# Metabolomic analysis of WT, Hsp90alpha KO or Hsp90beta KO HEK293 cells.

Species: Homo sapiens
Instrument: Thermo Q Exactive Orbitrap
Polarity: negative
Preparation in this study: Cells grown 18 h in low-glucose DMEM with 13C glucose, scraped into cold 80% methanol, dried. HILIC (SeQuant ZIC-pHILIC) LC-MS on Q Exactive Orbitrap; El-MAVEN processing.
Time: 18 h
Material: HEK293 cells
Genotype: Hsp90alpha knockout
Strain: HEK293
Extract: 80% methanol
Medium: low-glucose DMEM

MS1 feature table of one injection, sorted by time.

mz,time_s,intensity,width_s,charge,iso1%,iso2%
102.040,467,5.3e4,13,-,-,-
172.031,467,5.2e4,23,-,-,-
174.002,467,5.0e4,14,-,-,-
313.039,467,4.5e4,19,-,-,-
251.148,467,4.2e4,15,-,-,-
267.066,467,4.0e4,13,-,-,-
182.066,468,3.4e5,10,-,-,-
125.001,468,1.4e5,10,-,-,-
310.045,468,1.0e5,11,-,-,-
283.044,468,7.5e4,15,-,-,-
313.054,468,7.2e4,9,-,-,-
152.035,468,6.1e4,11,-,-,-
463.012,468,5.4e4,17,-,-,-
316.062,468,4.3e4,9,-,-,-
345.015,468,4.2e4,18,-,-,-
193.009,468,4.0e4,15,-,-,-
153.056,468,3.4e4,29,-,-,-
207.058,469,3.3e5,14,-,-,-
280.034,469,2.5e5,17,-,-,-
381.009,469,1.4e5,23,-,-,-
86.159,469,1.2e5,9,-,-,-
264.056,469,1.2e5,14,-,-,-
187.042,469,1.1e5,11,-,-,-
208.632,469,1.1e5,6,-,-,-
95.199,469,9.3e4,9,-,-,-
98.531,469,7.2e4,9,-,-,-
365.031,469,6.4e4,5,-,-,-
359.027,469,5.8e4,8,-,-,-
356.964,469,5.4e4,19,-,-,-
83.431,469,5.0e4,10,-,-,-
346.059,469,4.3e4,14,-,-,-
247.013,471,3.4e5,23,-,-,-
143.991,471,1.7e5,27,-,-,-
146.983,471,1.4e5,18,-,-,-
274.962,471,7.4e4,25,-,-,-
80.830,471,7.3e4,13,-,-,-
198.494,471,7.2e4,8,-,-,-
71.014,471,7.0e4,29,-,-,-
815.974,471,6.9e4,6,-,-,-
219.589,471,6.8e4,11,-,-,-
